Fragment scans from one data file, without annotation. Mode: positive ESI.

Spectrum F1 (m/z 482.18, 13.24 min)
204.0061:6 301.2120:7 318.6709:6 319.2979:50 320.2462:23 335.2428:6 347.0939:6 350.2964:10 352.3723:7 365.2789:10 366.2712:6 367.2252:6 368.2303:8 369.2318:7 383.3510:6 391.2761:6 392.2207:8 401.3665:7 407.3206:8 410.3278:6 419.2353:6 421.2397:11 422.1582:8 423.3138:7 424.4568:6 435.4334:7 436.2827:9 437.2229:22 438.2796:16 445.1926:12 446.1736:11 463.2098:100 464.2704:67 465.3329:20 472.1603:33 472.9099:15

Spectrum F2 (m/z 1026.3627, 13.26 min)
610.4558:8 672.7629:13 686.2665:7 703.2560:6 705.1652:18 709.8190:10 712.5364:9 754.5146:6 755.7758:7 771.5358:7 775.4733:6 804.3997:21 805.5389:19 819.7408:6 846.6019:7 849.0613:12 865.2085:12 866.6145:17 867.3169:41 868.0247:6 876.5730:7 902.4464:7 909.4076:18 928.5043:8 935.4448:17 938.1007:6 965.8549:6 969.3599:100 981.3143:7 983.7053:10 984.7323:6 991.4055:7 1008.8685:15 1009.5553:30 1010.7159:26 1011.5045:11

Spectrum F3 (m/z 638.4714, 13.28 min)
295.1657:6 365.2572:22 414.4360:15 456.2702:24 458.2864:6 463.3445:7 474.2578:7 475.2445:18 490.1887:6 491.3067:12 506.2919:9 509.3013:7 517.2327:8 522.4533:10 523.3918:10 524.2847:14 527.2763:45 534.5874:6 555.6758:7 562.5099:7 575.2383:9 576.3566:7 577.3713:9 580.5522:6 592.2590:7 593.3132:12 594.2651:11 596.1454:6 601.3965:12 602.2684:14 607.2836:6 619.3661:100 620.2338:79 621.3591:20 628.2212:22 629.0780:11

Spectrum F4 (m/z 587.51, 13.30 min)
244.1275:26 245.2144:13 365.0975:10 399.9357:9 424.2936:12 425.1801:11 439.3279:8 440.3664:10 454.3810:9 455.2950:10 457.3579:7 458.2613:8 466.2665:8 467.1954:8 471.3170:16 472.3950:10 473.2989:14 475.2432:7 476.2860:8 487.4454:7 496.1004:7 497.2076:8 498.3969:7 526.3970:9 527.3077:38 528.3071:41 529.2720:8 542.4458:17 543.2648:10 550.3268:11 551.4077:9 568.3174:100 569.2693:70 570.4428:24 577.3733:21 578.0870:16

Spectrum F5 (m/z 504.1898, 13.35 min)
162.1282:21 166.2057:11 180.1968:40 288.2259:5 306.1831:11 324.2529:27 341.0783:6 342.1534:57 357.1553:5 365.1621:5 369.2278:4 372.2234:4 373.2939:4 413.3460:5 443.3253:8 444.2443:7 450.2794:4 459.2368:6 460.3712:4 468.2046:24 485.4612:41 486.2542:100 487.3172:12 490.4640:6 494.0255:18 495.0220:22 495.9551:6

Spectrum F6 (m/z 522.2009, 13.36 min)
162.2133:12 163.1761:8 180.0557:75 181.1904:43 182.1741:9 272.1435:11 353.3010:100 362.3869:13 385.2217:10 390.2112:15 402.0778:39 403.2321:9 419.3376:22 420.1935:8 421.1205:13 434.2954:34 439.2718:9 443.2578:17 455.4402:8 478.7533:9 483.7159:11 490.5607:10 491.8342:7 493.1395:25 494.0432:17 497.1456:8 501.2271:10 504.6725:9 505.3645:26 506.2012:20 507.5852:33 508.5827:7 512.2578:87 513.1959:18 514.7637:32 515.5216:12

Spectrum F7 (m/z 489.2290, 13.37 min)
300.0830:14 326.2518:13 327.2545:10 341.2815:9 342.2543:12 344.2715:9 357.0072:9 368.2571:19 369.1605:17 373.3911:11 375.1884:14 376.2902:9 386.2715:9 398.1922:17 399.2441:15 413.2693:20 417.3979:9 420.0273:13 421.0845:12 426.2000:14 427.2097:11 428.2718:24 429.1780:17 430.2523:14 442.3641:11 444.2354:20 445.4182:9 452.4482:17 453.3250:11 457.9908:12 470.2797:100 471.2640:84 472.5481:32 478.9154:27 479.6575:37 480.4043:10

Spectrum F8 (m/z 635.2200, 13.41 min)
352.2158:7 365.3908:11 447.2383:21 463.1313:7 472.3153:23 473.3098:7 500.2663:7 503.2899:9 504.3957:9 514.3147:8 515.2910:11 518.4717:8 519.4445:11 532.5726:16 533.5327:11 534.4888:8 536.5330:6 544.2357:7 545.1449:11 546.3937:8 560.3055:10 562.3641:8 572.5228:8 573.5371:7 574.5852:14 575.3766:18 590.2870:18 591.1604:15 592.2019:12 598.2903:22 607.4667:10 616.3056:100 617.3517:58 618.4127:11 625.1550:22 625.9899:10

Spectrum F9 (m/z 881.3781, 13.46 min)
539.3418:11 566.3285:12 576.4182:7 601.4469:7 602.3546:10 608.3473:11 619.4913:14 620.4765:7 634.3683:9 656.4630:9 658.2722:69 659.2926:26 699.4086:8 700.3488:55 701.2749:35 718.5029:10 719.1876:8 735.7122:8 761.2332:7 771.4438:7 772.4642:10 781.1311:14 789.3444:100 790.3899:43 805.5925:11 819.5999:8 836.5923:9 837.4323:11 838.5739:8 842.5818:30 845.3481:8 851.7291:7 862.3165:23 863.3856:73 864.4913:51 870.4293:7

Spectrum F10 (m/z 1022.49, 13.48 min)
536.2682:13 563.4355:41 608.2422:21 653.5017:16 685.4030:15 689.3430:34 780.3633:19 825.1257:100 843.3143:20 845.9154:15 852.5103:14 859.4221:19 861.4305:18 864.6633:13 889.3273:13 901.5940:14 914.9612:18 920.7994:13 931.9475:13 933.4663:16 941.7579:16 958.2788:14 960.9125:21 965.5912:16 978.0581:30 985.5100:15 986.5262:20 987.4574:19 991.7383:36 992.5500:17 994.0048:17 995.8137:17 1003.4869:14 1004.6154:66 1005.5425:41 1006.5984:16

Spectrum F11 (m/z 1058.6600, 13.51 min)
320.2233:5 391.4711:9 419.4000:5 463.3443:32 481.4453:8 594.4493:18 595.3525:10 671.5095:6 702.5285:5 707.6026:75 708.5032:26 742.7511:13 743.7848:6 814.4741:100 815.5994:20 837.8147:5 851.3466:6 899.0592:5 915.4308:4 927.5891:5 928.5974:4 933.6770:4 937.7825:7 941.9551:5 943.4840:6 945.5887:37 946.6833:15 986.7854:13 987.6639:4 1021.3776:6 1022.2017:5 1030.7538:11 1039.3796:11 1040.1801:10 1040.8699:19 1041.6829:7

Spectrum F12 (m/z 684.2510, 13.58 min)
343.2119:18 344.2559:17 353.1278:23 428.9944:10 434.1953:38 441.3119:9 514.4751:9 515.4537:19 523.1694:16 524.2891:16 525.3035:9 527.2101:42 529.3640:10 554.4116:11 556.4438:12 557.4177:10 572.3221:9 596.3204:11 598.1186:10 604.4401:9 605.1921:15 613.3444:13 623.0923:11 640.7841:16 641.5074:21 642.3476:12 649.4185:13 657.9595:9 667.3652:100 668.3808:64 669.3167:25 670.4621:9 673.0568:9 675.8063:15 676.5287:12 677.3401:14

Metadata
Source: Bacillus
Mass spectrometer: LTQ FT
Sample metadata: material: bacterial colony; method: nanoDESI LTQ FT
Project: MS/MS networking guided analysis of molecule and gene cluster families - Figure 1
Repository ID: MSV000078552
